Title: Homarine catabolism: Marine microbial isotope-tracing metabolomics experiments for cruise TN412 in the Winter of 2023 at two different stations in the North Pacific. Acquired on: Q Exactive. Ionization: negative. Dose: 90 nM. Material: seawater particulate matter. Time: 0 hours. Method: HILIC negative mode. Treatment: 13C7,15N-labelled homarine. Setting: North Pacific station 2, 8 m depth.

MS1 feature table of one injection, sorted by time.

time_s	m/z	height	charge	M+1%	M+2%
1255	206.068	3.8e4	-	-	-
1255	103.029	3.8e4	-	-	-
1258	131.043	3.9e4	-	-	-
1259	133.051	3.9e5	-	-	-
1259	177.041	6.0e4	-	-	-
1259	229.084	4.7e4	-	-	-
1259	199.073	4.4e4	-	-	-
1259	230.068	3.8e4	-	-	-
1260	164.065	5.6e4	-	-	-
1260	80.011	4.3e4	-	-	-
1260	98.966	3.9e4	-	-	-
1260	178.073	3.9e4	-	-	-
1262	76.990	2.7e5	-	-	-
1263	253.903	4.5e4	-	-	-
1263	212.131	4.2e4	-	-	-
1264	121.059	5.1e4	-	-	-
1264	220.084	4.4e4	-	-	-
1264	246.930	4.0e4	-	-	-
1265	168.077	5.3e4	-	-	-
1265	153.030	4.7e4	-	-	-
1266	186.933	4.2e4	-	-	-
1267	201.078	1.1e5	-	-	-
1268	146.071	1.7e5	-	-	-
1268	119.060	9.6e4	-	-	-
1268	232.084	4.0e4	-	-	-
1269	111.936	4.5e4	-	-	-
1269	126.019	4.3e4	-	-	-
1270	61.001	2.5e5	-	-	-
1270	203.929	4.3e4	-	-	-
1273	71.013	4.5e4	-	-	-
1273	181.073	4.2e4	-	-	-
1274	211.912	4.5e4	-	-	-
1274	211.074	4.4e4	-	-	-
1274	265.910	4.0e4	-	-	-
1275	61.017	2.4e5	-	-	-
1275	122.054	4.4e4	-	-	-
1275	146.046	4.3e4	-	-	-
1275	199.073	4.0e4	-	-	-
1276	159.067	3.5e5	-	-	-
1276	127.050	1.4e5	-	-	-
1276	184.062	1.0e5	-	-	-
1276	148.062	6.7e4	-	-	-
1276	118.004	6.0e4	-	-	-
1276	156.041	6.0e4	-	-	-
1276	141.066	5.3e4	-	-	-
1280	188.094	4.0e4	-	-	-
1280	61.017	3.5e5	-	-	-
1280	142.962	3.8e4	-	-	-
1282	280.906	4.2e4	-	-	-
1285	158.072	6.5e4	-	-	-
1285	322.919	5.0e4	-	-	-
1285	82.048	4.1e4	-	-	-
1286	137.054	7.8e4	-	-	-
1286	182.056	6.0e4	-	-	-
1286	203.057	5.5e4	-	-	-
1286	199.073	4.7e4	-	-	-
1286	94.963	4.6e4	-	-	-
1286	102.019	4.2e4	-	-	-
1287	186.078	1.9e5	-	-	-
1287	146.035	1.6e5	-	-	-
1287	198.078	1.0e5	-	-	-
1287	133.059	9.3e4	-	-	-
1287	156.056	8.3e4	-	-	-
1287	168.077	4.5e4	-	-	-
1287	241.084	4.2e4	-	-	-
1288	151.062	9.8e4	-	-	-
1288	196.062	8.7e4	-	-	-
1288	243.100	5.4e4	-	-	-
1288	147.056	5.2e4	-	-	-
1288	167.057	5.1e4	-	-	-
1288	232.084	4.0e4	-	-	-
1289	138.030	1.4e5	-	-	-
1289	104.024	1.3e5	-	-	-
1289	110.043	1.2e5	-	-	-
1289	137.046	1.1e5	-	-	-
1289	135.019	9.6e4	-	-	-
1289	228.089	7.3e4	-	-	-
1289	174.078	6.7e4	-	-	-
1289	153.030	5.8e4	-	-	-
1289	112.051	5.3e4	-	-	-
1289	109.003	5.1e4	-	-	-
1289	211.912	5.0e4	-	-	-
1289	112.003	4.9e4	-	-	-
1290	124.051	3.9e5	-	-	-
1290	125.035	3.1e5	-	-	-
1290	73.016	2.5e5	-	-	-
1290	113.035	2.2e5	-	-	-
1290	114.019	1.3e5	-	-	-
1290	117.020	1.1e5	-	-	-
1290	93.019	5.7e4	-	-	-
1290	92.013	5.2e4	-	-	-
1290	80.024	5.2e4	-	-	-
1290	146.046	5.1e4	-	-	-
1290	189.041	4.5e4	-	-	-
1290	156.041	4.4e4	-	-	-
1290	208.950	4.3e4	-	-	-
1292	61.001	3.7e5	-	-	-
1292	112.998	5.6e4	-	-	-
1292	111.936	5.2e4	-	-	-
1292	68.024	4.3e4	-	-	-
1292	150.959	4.1e4	-	-	-
1293	173.977	6.4e4	-	-	-
1294	131.043	3.8e4	-	-	-
1294	61.027	5.6e4	-	-	-
1294	71.013	5.2e4	-	-	-
1294	212.018	4.2e4	-	-	-
1295	61.996	3.7e5	-	-	-
1295	61.017	2.0e5	-	-	-
1295	148.112	5.3e4	-	-	-
1295	157.011	4.2e4	-	-	-
1296	93.019	5.0e4	-	-	-
1296	66.017	4.9e4	-	-	-
1296	249.970	4.5e4	-	-	-
1296	82.960	4.0e4	-	-	-
1297	61.001	1.9e5	-	-	-
1297	149.962	4.1e4	-	-	-
1297	112.051	3.8e4	-	-	-
1298	61.115	1.8e5	-	-	-
1298	134.981	1.5e5	-	-	-
1298	61.036	4.5e4	-	-	-
1301	257.922	4.3e4	-	-	-
1301	117.928	4.2e4	-	-	-
1301	283.630	3.8e4	-	-	-
1302	114.019	1.1e5	-	-	-
1303	61.027	7.3e4	-	-	-
1303	121.059	5.4e4	-	-	-
1304	61.017	1.4e5	-	-	-
1304	185.046	4.0e4	-	-	-
1305	125.071	5.0e4	-	-	-
1307	212.132	4.2e4	-	-	-
1308	100.003	7.5e4	-	-	-
1308	245.914	6.5e4	-	-	-
1308	206.068	4.4e4	-	-	-
1308	93.028	4.3e4	-	-	-
1308	169.098	3.9e4	-	-	-
1309	280.906	5.2e4	-	-	-
1309	215.069	4.1e4	-	-	-
1310	149.962	4.3e4	-	-	-
1310	258.944	3.9e4	-	-	-
1311	265.910	4.9e4	-	-	-
1311	92.026	3.9e4	-	-	-
1312	146.046	4.9e4	-	-	-
1312	124.014	4.3e4	-	-	-
1312	215.094	4.2e4	-	-	-
1312	240.089	3.9e4	-	-	-
1312	122.967	3.9e4	-	-	-
1312	229.084	3.9e4	-	-	-
1314	153.066	3.8e4	-	-	-
1315	214.081	1.3e5	-	-	-
1315	222.930	4.0e4	-	-	-
1316	61.001	1.9e5	-	-	-
1316	96.019	5.1e4	-	-	-
1316	263.912	4.5e4	-	-	-
1316	244.925	3.8e4	-	-	-
1317	61.017	1.6e5	-	-	-
1317	178.073	3.9e4	-	-	-
1318	98.966	3.9e4	-	-	-
1318	188.094	3.8e4	-	-	-
1319	226.073	4.7e4	-	-	-
1319	219.088	4.6e4	-	-	-
1319	230.105	4.4e4	-	-	-
1320	61.005	7.5e4	-	-	-
1320	61.036	7.0e4	-	-	-
1320	207.953	4.6e4	-	-	-
1320	112.998	3.8e4	-	-	-
1321	173.977	4.8e4	-	-	-
1321	164.065	4.3e4	-	-	-
1321	96.032	4.1e4	-	-	-
1321	141.066	4.0e4	-	-	-
1322	257.921	4.6e4	-	-	-
1324	135.038	4.3e4	-	-	-
1324	150.959	3.8e4	-	-	-
1326	208.950	3.9e4	-	-	-
1327	124.051	3.3e5	-	-	-
1327	61.017	2.1e5	-	-	-
1327	125.071	5.3e4	-	-	-
1327	131.043	4.0e4	-	-	-
1330	133.984	1.4e5	-	-	-
1330	185.046	4.7e4	-	-	-
1330	117.928	4.1e4	-	-	-
1334	103.029	4.0e4	-	-	-
1334	137.071	3.9e4	-	-	-
1335	93.028	4.9e4	-	-	-
1335	170.047	4.6e4	-	-	-
1335	181.073	4.5e4	-	-	-
1335	211.912	4.2e4	-	-	-
1335	69.016	4.9e4	-	-	-
1336	116.034	5.8e4	-	-	-
1336	128.034	5.7e4	-	-	-
1336	111.936	4.1e4	-	-	-
1336	212.132	3.9e4	-	-	-
1337	137.046	9.1e4	-	-	-
1339	192.077	5.6e4	-	-	-
1339	241.084	5.2e4	-	-	-
1339	225.089	5.2e4	-	-	-
1339	123.038	5.0e4	-	-	-
1339	203.057	4.5e4	-	-	-
1339	243.100	4.4e4	-	-	-
1339	255.100	3.9e4	-	-	-
1340	199.073	4.8e4	-	-	-
